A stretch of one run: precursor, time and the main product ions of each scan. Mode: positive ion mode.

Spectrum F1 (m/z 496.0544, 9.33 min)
data:
  176.0349: 125
  190.0504: 143
  226.0340: 674
  292.0580: 98
  350.0549: 300
  355.0242: 161
  384.0230: 999
  399.0469: 241
  428.0432: 260
  446.0544: 747

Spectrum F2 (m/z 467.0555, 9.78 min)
data:
  226.0341: 73
  252.0404: 70
  309.0613: 164
  336.0443: 251
  337.0517: 67
  357.0449: 350
  371.0194: 120
  384.0472: 105
  386.0426: 999
  399.0472: 111

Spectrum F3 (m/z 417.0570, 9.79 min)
data:
  252.0406: 232
  266.0524: 195
  278.0470: 164
  309.0618: 578
  326.9975: 200
  336.0448: 311
  357.0445: 617
  371.0202: 165
  386.0421: 999
  399.0464: 506

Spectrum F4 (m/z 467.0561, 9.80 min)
data:
  226.0338: 91
  309.0614: 145
  336.0438: 250
  357.0447: 319
  371.0196: 115
  384.0479: 98
  385.0388: 76
  386.0428: 999
  399.0463: 119
  417.0563: 72

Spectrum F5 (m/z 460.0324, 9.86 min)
data:
  302.0376: 168
  329.0207: 260
  330.0244: 308
  350.0222: 364
  352.0284: 272
  378.0227: 154
  379.0195: 857
  380.0220: 999
  392.0232: 264
  410.0336: 150

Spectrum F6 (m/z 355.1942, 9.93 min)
data:
  207.0390: 126
  209.0357: 407
  223.0105: 289
  238.0332: 235
  243.0022: 145
  256.9982: 117
  258.9958: 146
  272.0217: 575
  274.0170: 999
  307.0788: 182

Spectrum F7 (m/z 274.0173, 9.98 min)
data:
  130.0388: 281
  131.0462: 282
  194.0122: 348
  209.0356: 775
  223.0102: 825
  224.0182: 259
  238.0333: 684
  243.9706: 564
  258.9940: 310
  274.0172: 999

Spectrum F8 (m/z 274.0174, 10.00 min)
data:
  130.0387: 272
  131.0462: 402
  194.0122: 397
  209.0356: 802
  223.0107: 852
  224.0178: 301
  238.0341: 686
  243.9706: 652
  258.9945: 360
  274.0167: 999

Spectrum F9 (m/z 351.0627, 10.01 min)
data:
  175.0218: 48
  203.0153: 430
  215.9871: 312
  216.9935: 84
  231.0096: 224
  236.9839: 47
  251.9715: 181
  264.9982: 165
  266.9938: 999
  267.9980: 90

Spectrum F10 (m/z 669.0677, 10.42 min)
data:
  349.0492: 196
  350.0557: 258
  351.0629: 999
  385.0306: 254
  396.0545: 194
  399.0475: 179
  400.0540: 301
  444.0389: 752
  544.0665: 281
  669.0648: 343

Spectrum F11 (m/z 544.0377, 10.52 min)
data:
  209.0364: 303
  223.0116: 141
  224.0188: 43
  238.0352: 246
  258.9948: 128
  272.0234: 94
  274.0183: 999
  398.0388: 38
  432.0074: 86
  494.0387: 135

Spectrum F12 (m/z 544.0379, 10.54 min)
data:
  209.0365: 262
  223.0108: 135
  224.0190: 34
  238.0346: 197
  258.9944: 115
  272.0223: 84
  274.0179: 999
  275.0226: 34
  432.0086: 83
  494.0390: 119

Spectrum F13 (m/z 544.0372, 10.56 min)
data:
  209.0364: 311
  223.0109: 148
  238.0352: 241
  258.9948: 112
  272.0227: 105
  274.0183: 999
  275.0230: 37
  398.0406: 37
  432.0081: 79
  494.0393: 120

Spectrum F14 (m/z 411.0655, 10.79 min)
data:
  180.0388: 66
  209.0368: 341
  223.0115: 241
  224.0185: 59
  225.0271: 43
  238.0347: 223
  258.9948: 140
  272.0234: 111
  274.0180: 999

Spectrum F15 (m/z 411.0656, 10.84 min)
data:
  180.0377: 58
  209.0360: 401
  223.0108: 272
  224.0177: 49
  225.0268: 55
  238.0348: 271
  258.9944: 200
  272.0220: 101
  273.0158: 40
  274.0171: 999

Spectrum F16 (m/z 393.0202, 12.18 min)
data:
  130.0672: 203
  147.0367: 56
  167.9934: 999
  168.9958: 82
  169.9890: 56
  176.0355: 205
  177.0430: 36
  180.0667: 122
  197.0371: 32
  226.0341: 521

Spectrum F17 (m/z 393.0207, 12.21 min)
data:
  130.0671: 219
  147.0364: 80
  167.9933: 999
  168.9958: 94
  169.9888: 58
  176.0347: 212
  180.0655: 149
  197.0362: 40
  224.0380: 46
  226.0339: 558

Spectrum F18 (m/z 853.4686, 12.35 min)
data:
  105.0695: 14
  850.5191: 21
  853.4685: 999

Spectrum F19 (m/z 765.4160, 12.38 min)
data:
  105.0693: 19
  765.4172: 999

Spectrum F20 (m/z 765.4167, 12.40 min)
data:
  105.0695: 15
  765.4171: 999

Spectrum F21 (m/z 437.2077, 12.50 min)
data:
  195.0123: 336
  204.9812: 172
  222.9926: 180
  261.0441: 270
  279.0548: 219
  279.1068: 238
  297.0650: 437
  298.1331: 273
  307.1382: 769
  437.2076: 999

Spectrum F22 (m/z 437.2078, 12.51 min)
data:
  195.0125: 328
  204.9810: 156
  222.9916: 166
  261.0438: 292
  279.0544: 276
  279.1069: 242
  297.0645: 329
  298.1323: 269
  307.1388: 794
  437.2084: 999

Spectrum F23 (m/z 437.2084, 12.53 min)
data:
  195.0125: 255
  204.0176: 174
  204.9803: 156
  261.0427: 235
  279.0536: 261
  279.1067: 217
  297.0641: 327
  298.1327: 277
  307.1381: 652
  437.2078: 999

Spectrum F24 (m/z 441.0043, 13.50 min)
data:
  180.0385: 48
  209.0364: 350
  223.0116: 221
  225.0269: 49
  238.0343: 270
  258.9942: 140
  272.0238: 143
  273.0159: 40
  274.0179: 999
  275.0211: 45

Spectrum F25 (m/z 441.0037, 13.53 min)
data:
  180.0380: 38
  209.0361: 357
  223.0107: 191
  224.0184: 45
  238.0347: 232
  258.9944: 125
  272.0221: 117
  273.0169: 42
  274.0180: 999
  275.0217: 34

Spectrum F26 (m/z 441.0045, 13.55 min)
data:
  130.0388: 33
  180.0380: 47
  209.0363: 465
  223.0112: 275
  224.0182: 60
  225.0266: 59
  238.0345: 312
  258.9946: 183
  272.0218: 115
  274.0179: 999

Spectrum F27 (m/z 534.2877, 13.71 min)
data:
  89.0600: 65
  105.0702: 999
  106.0734: 59
  133.0848: 36
  534.2871: 306

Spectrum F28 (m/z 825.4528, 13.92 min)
data:
  287.1475: 23
  825.4534: 999

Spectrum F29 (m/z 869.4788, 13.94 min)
data:
  105.0713: 18
  869.4812: 999

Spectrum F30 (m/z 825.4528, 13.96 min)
data:
  199.0936: 32
  825.4535: 999

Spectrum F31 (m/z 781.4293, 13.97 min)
data:
  171.0609: 30
  781.4269: 999

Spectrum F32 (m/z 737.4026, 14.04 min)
data:
  171.0629: 51
  199.0939: 91
  737.4024: 999

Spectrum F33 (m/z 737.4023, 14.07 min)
data:
  142.0602: 48
  171.0637: 52
  199.0943: 71
  737.4016: 999

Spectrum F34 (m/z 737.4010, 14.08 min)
data:
  155.0685: 47
  156.0758: 40
  199.0928: 60
  215.0899: 44
  737.4009: 999

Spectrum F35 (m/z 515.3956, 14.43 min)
data:
  112.0282: 999
  121.0333: 171
  223.0490: 251
  231.1437: 298
  295.1951: 63
  350.2578: 755
  350.7589: 307
  351.2630: 61
  387.2422: 75
  515.3943: 225

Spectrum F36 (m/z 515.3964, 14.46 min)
data:
  112.0280: 999
  121.0331: 209
  131.0016: 74
  223.0490: 258
  231.1427: 272
  350.2578: 736
  350.7589: 412
  351.2607: 85
  387.2434: 74
  515.3967: 222

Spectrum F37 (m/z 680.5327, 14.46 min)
data:
  112.0282: 86
  231.1431: 392
  350.2580: 447
  350.7596: 224
  351.2608: 43
  353.2661: 999
  354.2699: 182
  515.3953: 304
  515.8969: 183
  516.3990: 67

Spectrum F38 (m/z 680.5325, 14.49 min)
data:
  112.0280: 80
  231.1429: 425
  350.2578: 404
  350.7591: 180
  351.2610: 53
  353.2663: 999
  354.2691: 198
  515.3951: 285
  515.8964: 181
  516.4006: 44

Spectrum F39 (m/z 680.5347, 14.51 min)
data:
  112.0284: 65
  115.0863: 41
  231.1431: 379
  350.2576: 428
  350.7595: 167
  353.2660: 999
  354.2685: 190
  515.3956: 312
  515.8978: 181
  516.3989: 63

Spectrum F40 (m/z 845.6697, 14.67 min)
data:
  350.2582: 999
  350.7599: 405
  351.2612: 120
  352.2556: 25
  359.2632: 35
  515.3958: 407
  515.8973: 264
  516.3996: 96
  516.8990: 24
  680.5311: 26

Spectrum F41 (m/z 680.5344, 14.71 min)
data:
  231.1430: 114
  350.2578: 625
  350.7596: 259
  351.2607: 59
  353.2661: 999
  354.2697: 190
  387.2425: 23
  515.3959: 284
  515.8975: 181
  516.3993: 64

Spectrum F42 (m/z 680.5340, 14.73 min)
data:
  231.1432: 124
  350.2581: 567
  350.7598: 247
  351.2611: 58
  353.2661: 999
  354.2699: 187
  387.2418: 23
  515.3953: 282
  515.8968: 174
  516.3987: 60

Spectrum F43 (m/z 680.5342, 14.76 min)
data:
  231.1437: 105
  240.1495: 25
  350.2589: 529
  350.7610: 233
  351.2621: 58
  353.2670: 999
  354.2704: 184
  515.3973: 281
  515.8983: 150
  516.4009: 54

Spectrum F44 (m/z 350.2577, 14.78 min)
data:
  95.0854: 149
  112.0287: 271
  131.0013: 345
  231.1434: 123
  239.2371: 283
  295.1950: 228
  313.2061: 173
  313.2737: 291
  331.2149: 194
  350.2584: 999

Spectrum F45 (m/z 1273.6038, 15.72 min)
data:
  581.2415: 136
  582.2449: 40
  637.3044: 999
  638.3078: 334
  639.3116: 66
  1273.6003: 585

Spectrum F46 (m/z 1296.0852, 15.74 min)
data:
  637.3043: 125
  659.2858: 999
  660.2890: 359
  975.4561: 65
  977.4346: 245
  977.9379: 245
  978.4384: 134
  1293.0874: 78
  1293.6005: 108
  1296.0854: 343

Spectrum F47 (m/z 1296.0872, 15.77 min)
data:
  637.3035: 100
  659.2868: 999
  660.2919: 356
  661.2946: 77
  977.4349: 229
  977.9382: 286
  978.4401: 142
  978.9394: 51
  1293.6047: 61
  1296.0854: 394

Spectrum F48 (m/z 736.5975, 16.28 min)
data:
  245.1584: 31
  378.2887: 276
  378.7910: 121
  379.2924: 32
  381.2970: 999
  382.3004: 178
  383.3028: 12
  557.4424: 152
  557.9435: 117
  558.4450: 39

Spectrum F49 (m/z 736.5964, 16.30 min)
data:
  245.1577: 26
  378.2893: 271
  378.7905: 110
  379.2913: 32
  381.2968: 999
  382.3006: 166
  383.3051: 11
  557.4417: 140
  557.9431: 93
  558.4445: 35

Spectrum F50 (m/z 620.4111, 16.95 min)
data:
  89.0607: 77
  133.0859: 50
  540.0070: 54
  617.9322: 92
  618.4372: 117
  620.4106: 999

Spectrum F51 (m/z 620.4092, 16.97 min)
data:
  89.0600: 60
  540.0065: 49
  617.9354: 100
  618.4344: 101
  620.4133: 999

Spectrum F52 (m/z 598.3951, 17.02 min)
data:
  89.0594: 63
  133.0863: 44
  596.4221: 72
  598.3986: 999

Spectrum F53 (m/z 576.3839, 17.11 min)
data:
  89.0601: 51
  576.3849: 999

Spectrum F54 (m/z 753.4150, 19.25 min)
data:
  101.0709: 35
  119.0847: 50
  753.4153: 999

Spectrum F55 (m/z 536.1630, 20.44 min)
data:
  73.0466: 325
  147.0654: 330
  149.0447: 448
  281.0515: 781
  282.0526: 182
  299.0621: 999
  300.0629: 209
  503.1074: 336
  519.1396: 179
  536.1655: 181

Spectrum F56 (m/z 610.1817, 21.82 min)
data:
  73.0464: 732
  149.0445: 409
  221.0837: 482
  239.0953: 381
  266.9985: 386
  281.0513: 335
  285.0102: 454
  299.0618: 406
  355.0706: 999
  610.1846: 792

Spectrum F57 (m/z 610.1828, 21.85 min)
data:
  73.0465: 710
  147.0652: 304
  221.0833: 473
  239.0948: 370
  266.9990: 328
  281.0511: 346
  285.0097: 470
  299.0610: 394
  355.0692: 999
  610.1831: 849

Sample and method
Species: Burkholderia cenocepacia
Instrument: impact II
Sample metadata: genotype: hmgA mutant (pyomelanin-producing); method: positive mode, impact II; medium: M9 minimal medium; extract: C18 SPE; strain: K56-2
Data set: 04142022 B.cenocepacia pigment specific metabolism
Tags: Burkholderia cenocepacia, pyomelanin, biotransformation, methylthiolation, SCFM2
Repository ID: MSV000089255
